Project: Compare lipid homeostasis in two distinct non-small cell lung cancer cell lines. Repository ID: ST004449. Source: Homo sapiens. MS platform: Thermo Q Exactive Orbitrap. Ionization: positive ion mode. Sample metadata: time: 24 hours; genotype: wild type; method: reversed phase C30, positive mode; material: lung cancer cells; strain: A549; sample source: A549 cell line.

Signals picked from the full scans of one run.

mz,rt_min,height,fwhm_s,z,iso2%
875.6788,18.00,2.4e5,6,-,-
704.5988,18.00,2.2e5,10,-,-
658.5682,18.00,2.1e5,6,-,-
704.5224,18.01,7.8e5,5,1,-
714.6866,18.01,5.5e5,13,-,-
416.3730,18.01,3.5e5,16,-,-
790.5492,18.01,3.3e5,13,-,-
391.2838,18.01,3.0e5,19,-,-
796.7117,18.01,2.5e5,9,-,-
389.0645,18.01,2.2e5,10,-,-
498.4712,18.01,2.1e5,13,-,-
707.5329,18.03,4.4e5,9,-,-
698.6496,18.03,3.7e5,14,-,-
633.5636,18.03,3.7e5,8,-,-
436.3417,18.03,2.7e5,17,-,-
253.0775,18.03,2.1e5,17,-,-
827.6199,18.03,2.1e5,5,-,-
464.3734,18.04,1.2e6,19,1,-
745.6605,18.04,7.7e5,23,-,-
366.3726,18.04,5.2e5,22,-,-
671.6084,18.04,4.1e5,22,1,-
1175.3582,18.04,3.1e5,3,1,80
466.2586,18.04,3.1e5,9,-,-
1000.8743,18.04,2.5e5,9,-,-
789.6408,18.04,2.2e5,8,-,-
762.6711,18.05,1.2e6,13,-,-
695.5688,18.05,6.3e5,10,-,-
783.6234,18.05,5.1e5,12,-,-
677.5225,18.05,4.6e5,7,-,-
1146.3270,18.05,4.6e5,4,1,-
602.4154,18.05,4.0e5,6,-,-
823.6042,18.05,3.9e5,9,-,-
541.3353,18.05,3.6e5,8,-,-
710.6850,18.05,3.2e5,20,-,-
608.5253,18.05,2.4e5,12,-,-
382.3159,18.05,2.3e5,14,-,-
746.5122,18.07,1.2e6,9,1,-
1448.0477,18.07,1.2e6,6,1,46
583.5079,18.07,7.5e5,8,-,-
554.5503,18.07,5.4e5,6,1,-
506.3473,18.07,4.7e5,14,1,-
811.7033,18.07,3.9e5,11,-,-
574.3163,18.07,3.7e5,14,1,-
364.2606,18.07,3.6e5,8,-,-
361.2732,18.07,3.6e5,5,-,-
1458.0788,18.07,2.8e5,7,1,-
298.2736,18.07,2.8e5,27,-,-
762.4806,18.07,2.5e5,3,-,-
817.6244,18.08,1.3e6,10,1,96
1451.0586,18.08,1.1e6,5,1,42
798.5953,18.08,9.4e5,8,-,-
679.6347,18.08,6.0e5,16,-,-
670.6316,18.08,3.9e5,19,-,-
449.2935,18.08,3.6e5,18,-,-
1462.0959,18.08,3.1e5,4,-,-
779.7235,18.08,3.0e5,10,-,-
715.6339,18.08,2.3e5,5,-,-
450.2846,18.08,2.1e5,5,-,-
825.6504,18.10,1.1e6,10,1,55
757.5451,18.10,8.1e5,6,-,-
1477.0711,18.10,7.0e5,5,1,-
484.2825,18.10,5.7e5,7,-,-
795.7077,18.10,4.2e5,19,-,-
733.6249,18.10,3.7e5,8,-,-
487.2921,18.10,3.7e5,7,-,-
371.2045,18.10,2.1e5,19,-,-
801.6099,18.11,1.1e6,14,-,-
745.5940,18.11,1.1e6,9,-,-
786.7440,18.11,6.4e5,8,1,-
726.5985,18.11,5.5e5,6,-,-
1474.0612,18.11,5.3e5,6,1,58
757.6944,18.11,4.1e5,10,-,-
584.5118,18.11,3.1e5,7,-,-
432.2745,18.11,2.3e5,9,-,-
777.6198,18.12,7.5e5,7,-,-
775.5370,18.12,3.4e5,7,-,-
829.6642,18.12,3.0e5,6,-,-
784.6431,18.12,3.0e5,6,-,-
785.6477,18.12,2.5e5,5,-,-
680.6387,18.12,2.3e5,11,-,-
711.6879,18.12,1.9e5,6,-,-
770.7130,18.14,4.9e5,9,1,-
646.6322,18.14,2.1e5,8,-,-
609.5246,18.14,2.0e5,8,-,-
772.5252,18.15,5.2e5,5,-,-
735.6338,18.15,3.9e5,9,1,-
780.5538,18.15,3.6e5,12,-,-
238.0861,18.15,2.3e5,8,-,-
672.5260,18.15,2.3e5,7,-,-
1177.9036,18.17,1.1e6,7,-,-
719.6079,18.17,7.5e5,7,1,-
738.7441,18.17,6.7e5,9,1,-
802.6138,18.17,6.3e5,14,-,-
778.6221,18.17,5.6e5,5,-,-
1058.9707,18.17,5.3e5,7,-,-
757.5679,18.17,3.8e5,5,-,-
968.8819,18.17,3.2e5,15,-,-
675.6768,18.17,3.2e5,7,-,-
708.6084,18.17,3.0e5,6,-,-
907.6836,18.17,2.3e5,7,-,-
325.3096,18.17,2.2e5,17,-,-
255.2429,18.18,5.0e5,263,-,-
369.3473,18.18,3.5e5,23,-,-
776.5441,18.18,3.2e5,7,-,-
297.2419,18.18,2.5e5,24,-,-
776.5617,18.18,2.3e5,5,-,-
724.5981,18.19,6.6e5,8,-,-
817.5666,18.19,3.5e5,10,-,-
392.2638,18.19,2.2e5,9,-,-
284.2944,18.19,2.0e5,12,-,-
520.5086,18.21,9.2e5,7,1,-
1178.9064,18.21,8.9e5,8,-,-
1041.9295,18.21,8.7e5,8,-,-
845.6395,18.21,8.2e5,7,1,-
814.5581,18.21,7.7e5,8,1,-
538.5193,18.21,7.1e5,7,-,-
655.5659,18.21,6.5e5,6,1,-
848.6518,18.21,6.5e5,17,-,-
844.6376,18.21,6.3e5,7,-,-
530.5424,18.21,5.6e5,4,-,-
532.5487,18.21,4.0e5,4,-,-
838.5576,18.21,2.9e5,4,-,-
546.5461,18.21,2.6e5,3,-,-
839.5599,18.21,2.5e5,9,-,-
1093.9588,18.22,7.6e5,10,1,-
849.6549,18.22,6.5e5,18,1,-
550.5595,18.22,4.0e5,3,-,-
548.5524,18.22,3.7e5,4,-,-
851.6627,18.24,7.2e5,16,-,-
803.6181,18.24,5.8e5,12,-,-
528.5354,18.24,5.2e5,5,-,-
906.6048,18.24,4.1e5,6,-,-
544.5389,18.24,2.8e5,4,-,-
362.2250,18.24,2.6e5,18,-,-
1022.9756,18.24,2.4e5,7,-,-
631.5569,18.25,1.1e6,7,-,-
729.6116,18.25,1.1e6,10,-,-
703.5388,18.25,8.9e5,6,-,-
730.5580,18.25,8.8e5,4,-,-
847.6457,18.25,8.8e5,8,-,-
889.5792,18.25,7.6e5,5,1,-
640.5860,18.25,6.5e5,5,-,-
728.6078,18.25,5.8e5,9,-,-
641.5940,18.25,5.2e5,8,-,-
780.5905,18.25,4.0e5,4,-,-
638.5796,18.25,3.8e5,5,-,-
864.6314,18.25,2.9e5,7,-,-
634.5668,18.26,1.4e6,6,1,23
727.6041,18.26,7.1e5,9,-,-
637.5783,18.26,4.3e5,5,-,-
644.6003,18.26,4.2e5,5,-,-
736.6263,18.26,3.3e5,4,-,-
739.6329,18.28,8.1e5,7,-,-
843.6373,18.28,6.2e5,23,-,-
642.5940,18.28,4.2e5,6,-,-
1521.2447,18.28,4.1e5,5,-,-
1746.4583,18.28,4.1e5,5,-,-
954.6143,18.29,7.1e5,16,-,-
1489.1990,18.29,3.9e5,6,-,-
1497.1556,18.31,8.9e5,8,1,91
805.5969,18.32,5.6e5,6,-,-
957.6235,18.32,5.2e5,5,-,-
798.5397,18.32,3.4e5,16,-,-
1502.1749,18.33,7.8e5,8,1,106
1744.4549,18.33,6.7e5,5,-,-
1495.1492,18.33,6.0e5,9,-,-
220.7617,18.33,3.1e5,5,-,-
807.6039,18.35,7.1e5,7,-,-
1567.2473,18.35,7.1e5,7,1,-
704.5601,18.35,6.3e5,8,-,-
738.5439,18.36,1.1e6,8,1,-
741.5547,18.37,9.9e5,6,-,-
809.5826,18.37,3.6e5,5,-,-
1564.2390,18.39,1.3e6,7,1,63
807.6702,18.39,9.4e5,8,1,-
692.5221,18.39,5.6e5,8,-,-
867.6485,18.40,7.5e5,11,-,-
613.5661,18.40,7.1e5,10,-,-
1569.2570,18.40,4.2e5,8,-,-
866.6454,18.40,4.2e5,10,-,-
665.4602,18.42,4.0e5,7,-,-
695.6930,18.42,4.0e5,11,-,-
1478.1190,18.42,3.3e5,4,-,-
776.5615,18.43,1.1e6,7,1,-
608.5608,18.43,9.4e5,7,1,42
779.5696,18.43,8.4e5,6,-,-
759.5723,18.43,7.5e5,8,-,-
808.5815,18.43,7.2e5,14,-,-
862.6310,18.43,7.0e5,14,1,-
659.6273,18.43,4.6e5,9,-,-
1596.1900,18.43,4.1e5,7,1,-
757.5664,18.43,4.1e5,4,-,-
618.5937,18.43,2.9e5,4,-,-
577.5180,18.44,8.3e5,8,1,-
1571.1803,18.44,6.7e5,6,1,-
614.5704,18.44,4.9e5,9,-,-
850.6630,18.44,4.1e5,10,-,-
1570.1766,18.44,4.1e5,10,-,-
815.5570,18.44,3.6e5,4,-,-
1590.2499,18.44,3.6e5,6,-,-
327.0777,18.44,2.9e5,32,-,-
875.6776,18.44,2.7e5,7,-,-
694.4943,18.44,2.7e5,4,-,-
865.6408,18.46,7.6e5,19,-,-
1504.1280,18.46,5.5e5,5,1,62
1518.1739,18.46,4.0e5,4,-,-
1044.9547,18.46,4.0e5,26,-,-
1599.2031,18.47,5.6e5,8,1,-
1507.1404,18.47,5.3e5,7,1,84
1220.3466,18.47,4.9e5,3,1,95
757.5954,18.49,1.4e6,8,1,-
759.6046,18.49,1.1e6,7,-,-
756.5929,18.49,1.1e6,8,-,-
754.5870,18.49,1.0e6,7,-,-
997.8905,18.49,9.6e5,7,1,-
603.5349,18.49,8.4e5,7,1,-
505.3030,18.49,6.1e5,6,-,-
706.5731,18.49,5.7e5,10,1,-
1491.1076,18.49,3.4e5,5,-,-
580.5283,18.49,3.3e5,3,-,-
297.2419,18.49,2.0e5,25,-,-
755.5923,18.50,1.3e6,7,-,-
502.2926,18.50,8.6e5,7,-,-
735.6005,18.50,8.5e5,12,1,-
729.5508,18.50,6.1e5,12,-,-
788.5450,18.50,4.1e5,4,-,-
891.6562,18.50,4.0e5,11,-,-
848.6564,18.50,3.3e5,5,-,-
489.3937,18.50,2.5e5,6,-,-
753.5856,18.51,8.6e5,7,-,-
606.5448,18.51,7.6e5,8,-,-
688.5271,18.53,8.7e5,7,1,-
1515.1068,18.53,6.4e5,5,1,65
1531.1413,18.53,6.0e5,6,1,67
714.5433,18.53,3.3e5,19,-,-
720.5129,18.53,2.3e5,10,-,-
1557.1516,18.54,6.9e5,6,-,-
630.5444,18.54,6.1e5,6,-,-
1512.0999,18.54,4.9e5,5,1,-
1380.1877,18.54,4.6e5,8,1,-
893.6653,18.54,4.5e5,12,1,-
719.6196,18.54,4.1e5,24,-,-
709.5828,18.54,2.9e5,10,-,-
1489.0983,18.54,2.8e5,6,-,-
840.5739,18.54,2.5e5,25,-,-
521.5043,18.54,2.4e5,15,-,-
892.6598,18.54,2.3e5,11,-,-
1486.0843,18.54,2.2e5,3,-,-
1528.1269,18.55,5.5e5,5,1,-
1555.1469,18.55,3.8e5,5,-,-
727.6713,18.55,3.7e5,7,-,-
806.5085,18.55,2.6e5,6,-,-
540.5355,18.55,2.2e5,6,-,-
759.6197,18.57,5.0e5,6,-,-
806.6110,18.57,3.3e5,11,-,-
420.2954,18.57,2.6e5,15,-,-
341.3046,18.57,2.4e5,24,-,-
796.7113,18.57,2.3e5,14,-,-
672.6134,18.57,2.1e5,12,-,-
797.5821,18.58,1.1e6,12,-,-
772.7276,18.59,5.0e5,25,-,-
1000.8730,18.59,2.3e5,13,-,-
800.5914,18.61,5.0e5,11,1,-
684.6387,18.61,4.1e5,9,-,-
762.5291,18.61,4.1e5,14,-,-
807.6152,18.61,3.7e5,12,1,-
418.3314,18.61,2.2e5,15,-,-
804.6045,18.62,3.8e5,8,-,-
515.4130,18.64,9.3e5,6,1,-
532.4395,18.64,8.6e5,7,1,-
640.5857,18.64,5.2e5,12,-,-
805.6073,18.64,3.5e5,11,-,-
585.5354,18.64,2.4e5,39,-,-
546.4551,18.64,2.0e5,5,-,-
803.6004,18.65,4.5e5,12,-,-
809.5851,18.65,2.5e5,15,-,-
679.6700,18.65,2.0e5,64,-,-
605.5497,18.67,6.3e5,17,-,-
812.5443,18.67,5.3e5,19,-,-
656.6177,18.67,4.2e5,7,-,-
802.5976,18.68,4.8e5,13,-,-
607.5666,18.68,4.6e5,8,-,-
606.5093,18.68,2.9e5,9,-,-
818.6035,18.69,5.8e5,10,1,-
1008.9647,18.69,5.6e5,30,-,-
766.5376,18.69,4.1e5,7,-,-
265.2525,18.69,2.3e5,9,-,-
705.6605,18.69,2.0e5,21,-,-
809.6522,18.71,4.9e5,15,-,-
863.6350,18.71,2.0e5,13,-,-
710.7133,18.72,1.2e6,130,1,-
694.4957,18.72,3.3e5,31,-,-
813.5470,18.72,3.1e5,17,-,-
824.6164,18.72,2.4e5,10,-,-
711.6392,18.72,2.1e5,12,-,-
811.6597,18.72,2.0e5,4,-,-
1006.8612,18.74,3.0e5,19,-,-
791.7344,18.74,2.5e5,33,-,-
991.9376,18.75,1.2e6,8,1,27
741.5925,18.75,5.7e5,7,-,-
748.5847,18.77,1.3e6,10,1,21
726.7111,18.77,1.0e6,81,1,-
1382.2051,18.77,7.2e5,11,1,-
785.5862,18.77,7.0e5,8,-,-
753.6003,18.77,5.3e5,9,-,-
798.5415,18.77,3.8e5,8,1,-
759.6764,18.77,3.5e5,20,-,-
540.5350,18.77,2.7e5,6,-,-
287.2149,18.77,2.1e5,32,-,-
1177.9043,18.77,2.0e5,14,-,-
738.7448,18.78,2.9e5,42,-,-
712.7200,18.78,2.0e5,14,-,-
786.2536,18.79,4.7e5,6,-,-
1362.2345,18.79,3.7e5,11,1,-
810.6547,18.79,2.6e5,16,-,-
724.7280,18.79,2.1e5,20,-,-
897.6553,18.79,2.0e5,11,-,-
822.6478,18.81,9.1e5,12,-,-
829.6743,18.81,6.7e5,11,1,42
761.6267,18.81,5.9e5,9,1,61
757.6143,18.81,4.0e5,7,-,-
760.6220,18.81,4.0e5,3,-,-
787.2533,18.81,3.9e5,4,1,-
1428.2650,18.81,2.1e5,9,-,-
784.6344,18.82,1.3e6,12,-,-
783.6309,18.82,1.3e6,11,-,-
827.6663,18.82,1.2e6,10,-,-
789.6508,18.82,1.1e6,11,-,-
826.6645,18.82,1.1e6,6,-,-
846.6555,18.82,5.5e5,14,1,48
791.6576,18.82,5.5e5,12,1,49
645.6289,18.82,4.8e5,11,-,-
815.5583,18.82,3.8e5,25,-,-
371.0540,18.82,3.6e5,38,-,-
853.6808,18.82,3.2e5,8,-,-
765.5398,18.82,2.7e5,10,-,-
673.6432,18.82,2.3e5,14,-,-
765.6407,18.82,2.2e5,10,-,-
807.6097,18.84,3.7e5,5,-,-
816.5717,18.84,2.8e5,9,1,-
849.6644,18.84,2.7e5,8,-,-
650.6641,18.84,2.0e5,16,-,-
796.5802,18.85,1.3e6,8,-,-
799.5908,18.85,9.4e5,8,-,-
1026.9198,18.85,4.9e5,18,1,-
1324.3962,18.85,3.1e5,3,-,-
363.2526,18.85,2.3e5,30,-,-
730.6148,18.87,1.4e6,3,-,-
797.5818,18.87,1.2e6,8,1,-
820.6192,18.87,8.9e5,12,-,-
806.6392,18.87,6.6e5,13,1,-
1025.8868,18.87,4.3e5,13,-,-
1294.3643,18.87,4.2e5,6,1,-
646.6320,18.87,2.6e5,22,-,-
938.6199,18.87,2.5e5,7,-,-
767.5737,18.87,2.5e5,9,-,-
1070.9437,18.87,2.1e5,6,-,-
367.3760,18.87,2.1e5,19,-,-
961.8907,18.87,1.9e5,28,-,-
773.5794,18.88,1.2e6,7,-,-
845.6546,18.88,6.6e5,10,-,-
790.6538,18.88,5.5e5,11,-,-
864.6475,18.88,4.1e5,17,-,-
709.5655,18.89,8.7e5,8,-,-
795.7087,18.89,3.9e5,48,-,-
676.5284,18.89,3.7e5,5,-,-
712.5770,18.91,1.1e6,8,-,-
724.5257,18.91,8.4e5,8,1,-
710.5697,18.91,7.0e5,8,-,-
561.5240,18.91,4.7e5,7,1,-
783.5918,18.92,5.4e5,10,-,-
750.5424,18.92,2.5e5,7,-,-
625.5871,18.95,5.3e5,9,-,-
824.6158,18.95,4.7e5,6,1,-
740.5574,18.95,2.9e5,7,-,-
450.2846,18.95,2.4e5,22,-,-
735.6398,18.96,1.4e6,10,1,-
1457.1046,18.96,5.7e5,3,1,-
821.6224,18.96,3.6e5,12,-,-
1454.0957,18.96,3.5e5,5,1,-
724.4898,18.96,2.4e5,8,-,-
1507.1190,18.98,6.1e5,5,1,-
1504.1075,18.98,5.4e5,5,1,56
869.6645,18.98,5.3e5,18,1,66
826.6297,18.98,4.9e5,11,1,46
611.5401,18.98,4.8e5,6,-,-
782.5681,18.98,4.8e5,7,-,-
679.4318,18.98,4.1e5,8,1,-
829.6401,18.98,3.0e5,8,1,-
722.5271,18.98,2.4e5,35,-,-
790.5148,18.98,2.3e5,6,-,-
729.6160,18.99,1.1e6,18,-,-
725.6024,18.99,8.2e5,20,-,-
743.6684,18.99,6.3e5,8,-,-
721.7184,18.99,6.2e5,8,-,-
777.5540,18.99,5.7e5,9,-,-
574.3165,18.99,5.6e5,19,1,-
867.6567,18.99,5.0e5,16,-,-
1510.1288,18.99,4.2e5,4,-,-
484.2828,18.99,2.7e5,5,-,-
